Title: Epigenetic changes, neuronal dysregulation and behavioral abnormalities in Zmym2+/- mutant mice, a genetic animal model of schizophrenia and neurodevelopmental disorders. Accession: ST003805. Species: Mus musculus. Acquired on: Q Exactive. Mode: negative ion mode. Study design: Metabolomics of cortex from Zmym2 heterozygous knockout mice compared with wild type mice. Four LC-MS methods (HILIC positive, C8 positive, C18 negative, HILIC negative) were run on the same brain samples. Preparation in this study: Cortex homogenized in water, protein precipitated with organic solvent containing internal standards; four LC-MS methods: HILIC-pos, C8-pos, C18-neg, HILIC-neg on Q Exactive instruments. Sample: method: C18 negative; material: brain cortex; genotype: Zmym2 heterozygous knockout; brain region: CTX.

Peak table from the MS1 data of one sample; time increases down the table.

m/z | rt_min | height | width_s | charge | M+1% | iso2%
89.024 | 10.57 | 6.8e5 | 8 | - | - | -
279.196 | 10.59 | 5.0e5 | 12 | - | - | -
122.976 | 10.60 | 8.2e5 | 3 | 1 | 2 | -
140.986 | 10.60 | 3.9e5 | 3 | - | - | -
485.145 | 10.60 | 2.8e5 | 12 | 1 | 32 | -
122.000 | 10.64 | 4.7e5 | 5 | - | - | -
89.024 | 10.65 | 6.5e5 | 3 | - | - | -
450.262 | 10.67 | 2.6e5 | 13 | - | - | -
122.976 | 10.67 | 8.1e5 | 3 | - | - | -
89.024 | 10.67 | 6.7e5 | 1 | - | - | -
112.986 | 10.68 | 1.1e6 | 7 | - | - | -
118.918 | 10.68 | 9.2e5 | 17 | - | - | -
140.986 | 10.68 | 3.8e5 | 4 | - | - | -
89.024 | 10.71 | 6.4e5 | 4 | - | - | -
538.314 | 10.72 | 7.9e5 | 16 | 1 | 27 | 6
122.976 | 10.76 | 9.0e5 | 4 | - | - | -
122.976 | 10.82 | 9.2e5 | 5 | - | - | -
285.207 | 10.82 | 6.2e5 | 12 | - | - | -
112.986 | 10.83 | 1.2e6 | 7 | - | - | -
118.918 | 10.83 | 9.5e5 | 13 | - | - | -
140.986 | 10.83 | 3.5e5 | 1 | - | - | -
122.976 | 10.86 | 8.6e5 | 3 | - | - | -
140.986 | 10.86 | 3.5e5 | 1 | - | - | -
122.000 | 10.87 | 5.2e5 | 16 | - | - | -
117.019 | 10.87 | 3.9e5 | 140 | - | - | -
140.986 | 10.91 | 3.4e5 | 2 | - | - | -
152.986 | 10.91 | 2.9e5 | 37 | - | - | -
277.180 | 10.91 | 7.5e5 | 11 | 1 | 20 | -
89.024 | 10.92 | 6.1e5 | 3 | 1 | 4 | 4
122.976 | 10.93 | 8.8e5 | 2 | 1 | 2 | -
140.986 | 10.93 | 3.4e5 | 3 | - | - | -
122.976 | 10.97 | 9.3e5 | 5 | - | - | -
89.024 | 10.98 | 6.9e5 | 5 | - | - | -
315.254 | 10.99 | 5.0e5 | 12 | 1 | 22 | -
140.986 | 10.99 | 3.7e5 | 5 | - | - | -
118.918 | 10.99 | 9.6e5 | 2 | - | - | -
112.986 | 11.00 | 1.1e6 | 2 | - | - | -
117.929 | 11.00 | 5.5e5 | 70 | - | - | -
122.976 | 11.04 | 9.0e5 | 4 | - | - | -
592.264 | 11.04 | 1.3e6 | 12 | 1 | 31 | -
609.255 | 11.04 | 5.4e5 | 11 | 1 | 34 | -
622.244 | 11.04 | 3.7e5 | 11 | 1 | 33 | -
476.277 | 11.04 | 3.5e5 | 12 | - | - | -
89.024 | 11.05 | 6.5e5 | 5 | - | - | -
568.265 | 11.07 | 5.8e5 | 13 | - | - | -
629.320 | 11.07 | 3.6e5 | 12 | 1 | 37 | -
140.986 | 11.07 | 3.6e5 | 1 | - | - | -
605.320 | 11.08 | 4.5e5 | 13 | - | - | -
122.976 | 11.09 | 9.1e5 | 1 | - | - | -
140.986 | 11.09 | 3.8e5 | 3 | - | - | -
613.333 | 11.10 | 1.1e6 | 12 | - | - | -
564.330 | 11.10 | 6.3e5 | 13 | - | - | -
656.317 | 11.12 | 2.7e5 | 13 | 1 | 35 | -
122.976 | 11.12 | 9.0e5 | 4 | - | - | -
89.024 | 11.13 | 6.9e5 | 7 | - | - | -
476.875 | 11.15 | 5.7e5 | 12 | - | - | -
316.907 | 11.15 | 4.3e5 | 12 | - | - | -
428.873 | 11.15 | 8.3e5 | 12 | - | - | -
426.876 | 11.15 | 4.2e5 | 11 | 1 | 13 | -
478.872 | 11.16 | 2.8e5 | 11 | - | - | -
474.878 | 11.16 | 6.7e5 | 12 | - | - | -
320.901 | 11.16 | 2.8e5 | 12 | - | - | -
430.870 | 11.17 | 6.7e5 | 12 | - | - | -
472.881 | 11.17 | 4.1e5 | 11 | - | - | -
432.867 | 11.17 | 3.0e5 | 11 | - | - | -
318.904 | 11.19 | 5.8e5 | 12 | - | - | -
140.986 | 11.21 | 3.7e5 | 5 | - | - | -
114.934 | 11.21 | 2.7e5 | 351 | - | - | -
118.918 | 11.21 | 1.1e6 | 15 | - | - | -
291.160 | 11.21 | 5.5e5 | 11 | - | - | -
106.041 | 11.23 | 9.6e5 | 1 | - | - | -
122.976 | 11.23 | 9.4e5 | 5 | - | - | -
452.278 | 11.24 | 1.5e6 | 12 | - | - | -
122.976 | 11.26 | 7.2e5 | 2 | - | - | -
122.976 | 11.27 | 9.4e5 | 3 | - | - | -
151.015 | 11.27 | 6.6e5 | 136 | - | - | -
608.317 | 11.27 | 5.9e5 | 12 | 1 | 32 | -
542.335 | 11.27 | 4.9e5 | 13 | - | - | -
554.345 | 11.28 | 3.4e5 | 12 | - | - | -
480.309 | 11.28 | 3.2e5 | 13 | - | - | -
592.291 | 11.28 | 3.1e5 | 12 | - | - | -
557.320 | 11.29 | 1.0e6 | 13 | 1 | 27 | 6
118.918 | 11.29 | 1.0e6 | 6 | - | - | -
530.301 | 11.29 | 4.0e5 | 11 | - | - | -
140.986 | 11.32 | 3.3e5 | 2 | - | - | -
122.976 | 11.32 | 9.1e5 | 1 | - | - | -
140.986 | 11.35 | 3.3e5 | 5 | - | - | -
122.976 | 11.36 | 8.5e5 | 3 | - | - | -
271.228 | 11.36 | 6.0e5 | 17 | - | - | -
152.986 | 11.36 | 2.8e5 | 5 | - | - | -
129.976 | 11.36 | 5.3e5 | 26 | - | - | -
117.929 | 11.38 | 5.0e5 | 2 | - | - | -
273.990 | 11.39 | 7.6e5 | 12 | - | - | -
122.976 | 11.39 | 8.3e5 | 3 | - | - | -
271.992 | 11.39 | 7.9e5 | 12 | - | - | -
106.041 | 11.41 | 4.3e5 | 2 | - | - | -
227.007 | 11.41 | 3.1e5 | 12 | 1 | 14 | 95
112.986 | 11.42 | 1.0e6 | 9 | - | - | -
122.976 | 11.42 | 8.9e5 | 2 | - | - | -
118.918 | 11.43 | 9.9e5 | 9 | - | - | -
122.000 | 11.43 | 6.0e5 | 33 | - | - | -
117.929 | 11.43 | 5.3e5 | 3 | - | - | -
122.976 | 11.47 | 8.8e5 | 2 | 1 | 3 | -
520.265 | 11.47 | 4.9e5 | 12 | 1 | 26 | -
152.986 | 11.52 | 2.5e5 | 19 | - | - | -
480.309 | 11.54 | 2.1e6 | 12 | 1 | 23 | -
530.301 | 11.54 | 1.9e6 | 12 | 1 | 24 | -
118.918 | 11.54 | 7.3e5 | 2 | - | - | -
121.999 | 11.54 | 5.9e5 | 5 | - | - | -
612.260 | 11.54 | 4.5e5 | 12 | - | - | -
608.317 | 11.54 | 2.4e6 | 12 | 1 | 26 | -
554.345 | 11.54 | 1.9e6 | 12 | - | - | -
592.291 | 11.54 | 1.3e6 | 12 | 1 | 25 | 6
625.307 | 11.54 | 5.5e5 | 11 | 1 | 26 | -
559.326 | 11.54 | 2.8e5 | 11 | - | - | -
598.288 | 11.54 | 2.6e5 | 12 | 1 | 25 | -
542.335 | 11.56 | 2.5e6 | 12 | 1 | 15 | 3
558.323 | 11.56 | 1.3e6 | 12 | - | - | -
122.976 | 11.56 | 9.7e5 | 13 | - | - | -
555.348 | 11.56 | 5.7e5 | 12 | - | - | -
532.297 | 11.56 | 5.3e5 | 12 | - | - | -
584.319 | 11.56 | 4.8e5 | 12 | - | - | -
140.986 | 11.56 | 3.4e5 | 6 | - | - | -
89.024 | 11.57 | 6.7e5 | 29 | - | - | -
622.332 | 11.57 | 3.2e5 | 12 | 1 | 33 | -
676.305 | 11.57 | 4.3e5 | 13 | - | - | -
239.067 | 11.57 | 7.1e5 | 11 | - | - | -
106.041 | 11.59 | 7.8e5 | 1 | - | - | -
121.999 | 11.61 | 5.3e5 | 1 | - | - | -
121.999 | 11.63 | 5.7e5 | 2 | - | - | -
106.005 | 11.63 | 4.1e5 | 109 | - | - | -
140.986 | 11.63 | 2.9e5 | 4 | - | - | -
140.986 | 11.69 | 2.9e5 | 4 | - | - | -
526.293 | 11.73 | 3.0e5 | 12 | 1 | 31 | -
112.986 | 11.73 | 9.4e5 | 1 | - | - | -
122.976 | 11.73 | 8.8e5 | 4 | - | - | -
129.976 | 11.77 | 4.7e5 | 23 | - | - | -
140.986 | 11.77 | 2.8e5 | 3 | - | - | -
106.041 | 11.81 | 7.4e5 | 1 | - | - | -
118.918 | 11.82 | 1.0e6 | 28 | - | - | -
112.986 | 11.82 | 9.5e5 | 7 | - | - | -
117.929 | 11.82 | 5.8e5 | 35 | - | - | -
233.154 | 11.85 | 8.8e5 | 12 | - | - | -
546.280 | 11.85 | 4.2e5 | 12 | - | - | -
140.986 | 11.85 | 2.8e5 | 2 | - | - | -
269.212 | 11.88 | 6.2e5 | 31 | - | - | -
106.041 | 11.89 | 2.9e5 | 1 | - | - | -
112.986 | 11.90 | 8.1e5 | 4 | - | - | -
122.976 | 11.91 | 8.9e5 | 2 | - | - | -
506.324 | 11.92 | 4.8e5 | 12 | - | - | -
635.336 | 11.92 | 2.7e5 | 12 | - | - | -
140.986 | 11.94 | 3.1e5 | 8 | - | - | -
583.335 | 11.95 | 1.5e6 | 13 | 1 | 30 | -
634.333 | 11.95 | 8.7e5 | 13 | - | - | -
556.317 | 11.95 | 5.3e5 | 13 | - | - | -
618.307 | 11.95 | 4.1e5 | 12 | 1 | 28 | -
122.976 | 11.95 | 9.2e5 | 3 | - | - | -
580.361 | 11.95 | 6.2e5 | 12 | 1 | 31 | -
106.005 | 11.95 | 4.6e5 | 19 | - | - | -
106.041 | 11.97 | 2.9e5 | 2 | - | - | -
89.024 | 11.98 | 6.0e5 | 16 | - | - | -
122.976 | 11.98 | 9.6e5 | 3 | 1 | 3 | -
319.227 | 12.00 | 7.2e5 | 13 | 1 | 19 | -
89.024 | 12.01 | 5.9e5 | 7 | - | - | -
140.986 | 12.01 | 2.8e5 | 2 | - | - | -
122.976 | 12.07 | 9.3e5 | 3 | 1 | 3 | -
528.309 | 12.08 | 2.0e6 | 11 | 1 | 32 | 5
834.529 | 12.08 | 4.3e5 | 209 | - | - | -
106.005 | 12.10 | 4.5e5 | 5 | - | - | -
140.986 | 12.10 | 2.9e5 | 6 | - | - | -
122.976 | 12.13 | 8.7e5 | 4 | - | - | -
106.041 | 12.17 | 6.1e5 | 1 | - | - | -
89.024 | 12.22 | 5.7e5 | 10 | - | - | -
122.976 | 12.23 | 8.1e5 | 3 | 1 | 2 | -
129.976 | 12.23 | 4.9e5 | 138 | - | - | -
106.005 | 12.25 | 4.2e5 | 6 | - | - | -
277.144 | 12.25 | 2.8e5 | 11 | - | - | -
462.298 | 12.26 | 2.3e6 | 12 | 1 | 27 | -
122.976 | 12.26 | 8.1e5 | 2 | - | - | -
122.976 | 12.28 | 7.8e5 | 1 | - | - | -
106.041 | 12.30 | 3.3e5 | 1 | - | - | -
112.986 | 12.30 | 9.0e5 | 2 | - | - | -
117.929 | 12.30 | 5.7e5 | 20 | - | - | -
118.918 | 12.31 | 9.0e5 | 6 | - | - | -
106.005 | 12.31 | 4.4e5 | 3 | - | - | -
106.041 | 12.31 | 4.1e5 | 1 | - | - | -
122.976 | 12.32 | 8.4e5 | 6 | 1 | 3 | -
89.024 | 12.32 | 5.3e5 | 4 | - | - | -
140.986 | 12.35 | 2.6e5 | 7 | - | - | -
297.243 | 12.36 | 2.7e5 | 30 | 1 | 21 | -
89.024 | 12.37 | 5.5e5 | 3 | - | - | -
106.041 | 12.37 | 3.9e5 | 1 | - | - | -
106.005 | 12.38 | 4.3e5 | 4 | - | - | -
89.024 | 12.39 | 5.3e5 | 1 | - | - | -
118.918 | 12.39 | 8.3e5 | 1 | - | - | -
89.024 | 12.43 | 5.7e5 | 5 | - | - | -
122.976 | 12.43 | 8.4e5 | 2 | - | - | -
140.986 | 12.46 | 2.5e5 | 1 | - | - | -
117.929 | 12.47 | 5.5e5 | 4 | - | - | -
112.986 | 12.48 | 9.8e5 | 5 | - | - | -
118.918 | 12.48 | 9.1e5 | 6 | - | - | -
122.976 | 12.49 | 8.6e5 | 6 | - | - | -
89.024 | 12.50 | 5.6e5 | 10 | - | - | -
118.918 | 12.51 | 8.3e5 | 2 | - | - | -
117.929 | 12.52 | 5.3e5 | 1 | - | - | -
106.041 | 12.52 | 5.0e5 | 2 | - | - | -
106.005 | 12.53 | 4.8e5 | 2 | - | - | -
199.170 | 12.53 | 3.4e5 | 12 | 1 | 13 | -
106.005 | 12.56 | 4.3e5 | 2 | - | - | -
112.986 | 12.58 | 9.2e5 | 3 | 1 | 3 | -
122.976 | 12.58 | 8.4e5 | 3 | - | - | -
112.986 | 12.60 | 9.7e5 | 1 | - | - | -
779.563 | 12.60 | 3.5e5 | 133 | - | - | -
106.005 | 12.61 | 4.9e5 | 3 | - | - | -
112.986 | 12.61 | 9.9e5 | 4 | - | - | -
122.976 | 12.61 | 8.2e5 | 2 | - | - | -
117.929 | 12.62 | 5.8e5 | 4 | - | - | -
106.005 | 12.64 | 4.7e5 | 2 | - | - | -
118.918 | 12.64 | 7.6e5 | 27 | - | - | -
106.041 | 12.65 | 4.4e5 | 2 | - | - | -
89.024 | 12.68 | 5.6e5 | 4 | - | - | -
569.364 | 12.68 | 4.5e5 | 12 | - | - | -
106.005 | 12.68 | 4.5e5 | 2 | - | - | -
117.929 | 12.68 | 5.7e5 | 3 | - | - | -
112.986 | 12.69 | 8.2e5 | 1 | - | - | -
106.041 | 12.69 | 6.2e5 | 2 | 1 | 5 | -
106.005 | 12.70 | 4.9e5 | 2 | - | - | -
117.929 | 12.73 | 5.6e5 | 3 | - | - | -
89.024 | 12.73 | 5.4e5 | 2 | 1 | 3 | -
106.005 | 12.73 | 4.8e5 | 3 | - | - | -
122.976 | 12.74 | 8.3e5 | 4 | - | - | -
112.986 | 12.77 | 9.0e5 | 1 | - | - | -
122.976 | 12.77 | 8.3e5 | 2 | - | - | -
122.976 | 12.78 | 8.5e5 | 2 | - | - | -
106.005 | 12.78 | 5.1e5 | 3 | - | - | -
89.024 | 12.80 | 5.7e5 | 6 | - | - | -
826.560 | 12.81 | 9.0e5 | 124 | 1 | 52 | -
776.544 | 12.81 | 8.6e5 | 149 | - | - | -
778.559 | 12.81 | 8.1e5 | 135 | - | - | -
832.606 | 12.81 | 3.9e5 | 113 | 1 | 45 | -
830.591 | 12.81 | 3.2e5 | 127 | - | - | -
299.259 | 12.81 | 8.2e5 | 12 | 1 | 21 | -
106.041 | 12.82 | 1.7e6 | 1 | - | - | -
83.025 | 12.82 | 3.6e5 | 1 | - | - | -
112.986 | 12.82 | 9.3e5 | 5 | - | - | -
106.005 | 12.83 | 5.3e5 | 3 | - | - | -
250.144 | 12.85 | 1.4e6 | 11 | - | - | -
140.986 | 12.86 | 2.6e5 | 3 | - | - | -
122.976 | 12.87 | 8.7e5 | 2 | - | - | -
548.296 | 12.87 | 6.5e5 | 13 | - | - | -
565.286 | 12.87 | 3.0e5 | 12 | 1 | 26 | -
133.999 | 12.87 | 2.8e5 | 15 | - | - | -
112.986 | 12.87 | 8.7e5 | 2 | - | - | -
311.201 | 12.87 | 2.8e5 | 8 | - | - | -
106.041 | 12.90 | 1.5e6 | 1 | - | - | -
122.976 | 12.91 | 9.4e5 | 4 | - | - | -
89.024 | 12.91 | 5.9e5 | 5 | - | - | -
106.005 | 12.91 | 5.0e5 | 2 | - | - | -
106.041 | 12.94 | 4.2e5 | 1 | - | - | -
582.376 | 12.94 | 5.9e5 | 11 | - | - | -
106.005 | 12.94 | 5.3e5 | 2 | - | - | -
585.351 | 12.95 | 1.1e6 | 12 | - | - | -
89.024 | 12.95 | 5.8e5 | 6 | 1 | 4 | -
570.367 | 12.97 | 5.9e5 | 11 | - | - | -
117.929 | 12.97 | 5.8e5 | 4 | - | - | -
586.354 | 12.97 | 3.1e5 | 12 | 1 | 22 | -
636.348 | 12.97 | 5.5e5 | 10 | - | - | -
558.332 | 12.97 | 4.1e5 | 11 | 1 | 32 | 30
508.339 | 12.97 | 4.1e5 | 10 | 1 | 31 | 7
748.525 | 12.97 | 2.5e5 | 119 | - | - | -
106.041 | 12.98 | 1.1e6 | 2 | - | - | -
112.986 | 12.98 | 8.3e5 | 1 | - | - | -
112.986 | 13.00 | 8.8e5 | 4 | - | - | -
106.005 | 13.01 | 6.0e5 | 4 | - | - | -
276.160 | 13.01 | 1.6e6 | 10 | 1 | 18 | -
122.976 | 13.01 | 9.9e5 | 7 | - | - | -
106.005 | 13.03 | 5.9e5 | 2 | - | - | -
117.929 | 13.03 | 5.8e5 | 5 | - | - | -
106.041 | 13.05 | 5.8e5 | 1 | - | - | -
106.005 | 13.06 | 5.9e5 | 2 | - | - | -
112.986 | 13.07 | 9.7e5 | 2 | - | - | -
112.986 | 13.08 | 9.0e5 | 1 | - | - | -
112.986 | 13.10 | 9.0e5 | 1 | - | - | -
299.201 | 13.12 | 2.7e5 | 9 | 1 | 24 | -
112.986 | 13.13 | 9.9e5 | 3 | - | - | -
117.929 | 13.13 | 5.8e5 | 3 | - | - | -
117.929 | 13.15 | 5.5e5 | 3 | - | - | -
106.041 | 13.16 | 1.3e6 | 2 | - | - | -
297.243 | 13.16 | 4.3e5 | 23 | - | - | -
133.999 | 13.19 | 2.8e5 | 8 | - | - | -
594.376 | 13.22 | 2.5e5 | 10 | 1 | 29 | -
112.986 | 13.22 | 1.0e6 | 5 | - | - | -
122.000 | 13.22 | 1.0e6 | 85 | - | - | -
106.005 | 13.22 | 6.1e5 | 3 | - | - | -
112.986 | 13.24 | 9.9e5 | 1 | - | - | -
117.929 | 13.24 | 5.8e5 | 1 | - | - | -
133.999 | 13.25 | 2.7e5 | 4 | - | - | -
117.929 | 13.26 | 5.2e5 | 3 | - | - | -
106.041 | 13.28 | 1.4e6 | 1 | 1 | 6 | -
117.929 | 13.29 | 5.2e5 | 2 | - | - | -
464.314 | 13.29 | 2.4e6 | 12 | 1 | 25 | -
269.212 | 13.29 | 3.3e5 | 10 | 1 | 20 | -
112.986 | 13.31 | 9.9e5 | 2 | - | - | -
122.976 | 13.32 | 9.5e5 | 5 | - | - | -
89.024 | 13.32 | 6.0e5 | 6 | - | - | -
117.929 | 13.32 | 5.8e5 | 3 | - | - | -
106.041 | 13.33 | 1.2e6 | 1 | - | - | -
469.210 | 13.34 | 3.9e5 | 8 | - | - | -
106.041 | 13.36 | 1.7e6 | 2 | 1 | 6 | -
117.929 | 13.37 | 5.8e5 | 5 | - | - | -
764.522 | 13.37 | 3.2e5 | 121 | - | - | -
767.543 | 13.37 | 2.7e5 | 116 | - | - | -
766.539 | 13.38 | 5.9e5 | 118 | - | - | -
271.227 | 13.38 | 3.2e5 | 11 | - | - | -
89.024 | 13.39 | 5.9e5 | 6 | - | - | -
112.986 | 13.41 | 1.1e6 | 5 | - | - | -
117.929 | 13.42 | 5.3e5 | 3 | - | - | -
89.024 | 13.47 | 6.0e5 | 2 | - | - | -
112.986 | 13.47 | 1.1e6 | 2 | - | - | -
106.041 | 13.48 | 2.4e6 | 5 | 1 | 4 | -
117.929 | 13.49 | 5.3e5 | 4 | - | - | -
89.024 | 13.50 | 5.5e5 | 1 | - | - | -
89.024 | 13.51 | 5.8e5 | 1 | 1 | 5 | -
146.966 | 13.52 | 2.3e6 | 5 | - | - | -
121.029 | 13.52 | 2.7e5 | 105 | - | - | -
112.986 | 13.53 | 1.1e6 | 6 | - | - | -
746.512 | 13.54 | 8.9e5 | 123 | 1 | 49 | -
89.024 | 13.54 | 6.1e5 | 2 | - | - | -
790.537 | 13.54 | 5.5e5 | 120 | 1 | 56 | 16
777.547 | 13.54 | 3.7e5 | 150 | - | - | -
818.591 | 13.54 | 3.0e5 | 109 | - | - | -
112.985 | 13.55 | 9.3e5 | 2 | - | - | -
83.025 | 13.56 | 5.2e5 | 2 | - | - | -
107.036 | 13.56 | 2.7e5 | 2 | - | - | -
89.024 | 13.59 | 6.0e5 | 3 | - | - | -
127.001 | 13.62 | 3.6e5 | 4 | - | - | -
106.041 | 13.63 | 2.2e6 | 1 | - | - | -
112.986 | 13.63 | 1.1e6 | 6 | - | - | -
146.966 | 13.63 | 2.2e6 | 41 | - | - | -
117.929 | 13.63 | 5.7e5 | 7 | - | - | -
377.272 | 13.64 | 2.8e5 | 125 | 1 | 29 | -
121.029 | 13.65 | 2.7e5 | 8 | - | - | -
529.280 | 13.66 | 7.0e5 | 9 | 1 | 34 | 7
89.024 | 13.66 | 6.6e5 | 7 | - | - | -
106.041 | 13.68 | 2.6e6 | 1 | - | - | -
83.025 | 13.68 | 5.0e5 | 1 | - | - | -
117.929 | 13.69 | 5.7e5 | 4 | - | - | -
773.581 | 13.72 | 3.8e5 | 47 | 1 | 49 | -
127.001 | 13.72 | 3.6e5 | 4 | - | - | -
112.986 | 13.72 | 1.1e6 | 2 | - | - | -
107.036 | 13.72 | 3.1e5 | 1 | - | - | -
109.041 | 13.72 | 2.7e5 | 1 | - | - | -
117.929 | 13.74 | 5.8e5 | 5 | - | - | -
106.041 | 13.76 | 2.6e6 | 2 | - | - | -
96.960 | 13.76 | 2.6e6 | 4 | - | - | -
127.001 | 13.76 | 3.8e5 | 3 | - | - | -
301.217 | 13.77 | 1.4e6 | 10 | - | - | -
112.986 | 13.78 | 1.1e6 | 4 | - | - | -
302.220 | 13.79 | 2.8e5 | 10 | - | - | -
96.960 | 13.80 | 2.3e6 | 1 | - | - | -
89.024 | 13.81 | 6.8e5 | 8 | - | - | -
112.986 | 13.83 | 1.1e6 | 4 | - | - | -
117.929 | 13.84 | 5.5e5 | 6 | - | - | -
83.025 | 13.85 | 7.4e5 | 3 | - | - | -
369.158 | 13.85 | 6.4e5 | 8 | - | - | -
130.041 | 13.86 | 3.2e5 | 2 | - | - | -
131.036 | 13.86 | 3.0e5 | 2 | - | - | -
127.001 | 13.86 | 4.0e5 | 6 | - | - | -
96.960 | 13.88 | 2.3e6 | 9 | - | - | -
107.036 | 13.90 | 4.7e5 | 1 | - | - | -
109.040 | 13.90 | 2.9e5 | 2 | - | - | -
121.029 | 13.91 | 2.7e5 | 10 | - | - | -
146.011 | 13.91 | 2.7e5 | 56 | - | - | -
127.001 | 13.92 | 3.9e5 | 4 | - | - | -
455.249 | 13.93 | 1.6e6 | 8 | 1 | 25 | 6
89.024 | 13.93 | 6.8e5 | 6 | - | - | -
117.929 | 13.93 | 5.7e5 | 1 | - | - | -
409.244 | 13.93 | 5.3e5 | 8 | - | - | -
472.239 | 13.93 | 3.7e5 | 8 | 1 | 26 | 8
112.986 | 13.96 | 1.1e6 | 3 | - | - | -
117.929 | 13.96 | 5.3e5 | 2 | - | - | -
277.217 | 13.99 | 6.9e5 | 7 | 1 | 18 | -
271.227 | 13.99 | 2.9e5 | 12 | - | - | -
227.201 | 14.01 | 2.6e6 | 8 | 1 | 15 | 1
121.999 | 14.01 | 1.7e6 | 46 | - | - | -
83.025 | 14.01 | 1.3e6 | 2 | - | - | -
106.005 | 14.01 | 1.1e6 | 1 | - | - | -
112.986 | 14.01 | 1.1e6 | 3 | - | - | -
107.036 | 14.01 | 9.3e5 | 2 | - | - | -
89.024 | 14.01 | 6.5e5 | 8 | - | - | -
109.040 | 14.01 | 5.8e5 | 3 | - | - | -
145.052 | 14.01 | 4.3e5 | 2 | - | - | -
92.025 | 14.01 | 3.4e5 | 2 | - | - | -
132.057 | 14.01 | 2.8e5 | 5 | - | - | -
120.057 | 14.01 | 2.8e5 | 5 | - | - | -
133.052 | 14.01 | 2.8e5 | 6 | - | - | -
117.929 | 14.02 | 6.0e5 | 11 | - | - | -
96.960 | 14.03 | 1.9e6 | 5 | - | - | -
121.029 | 14.04 | 3.2e5 | 3 | - | - | -
112.986 | 14.04 | 1.0e6 | 3 | - | - | -
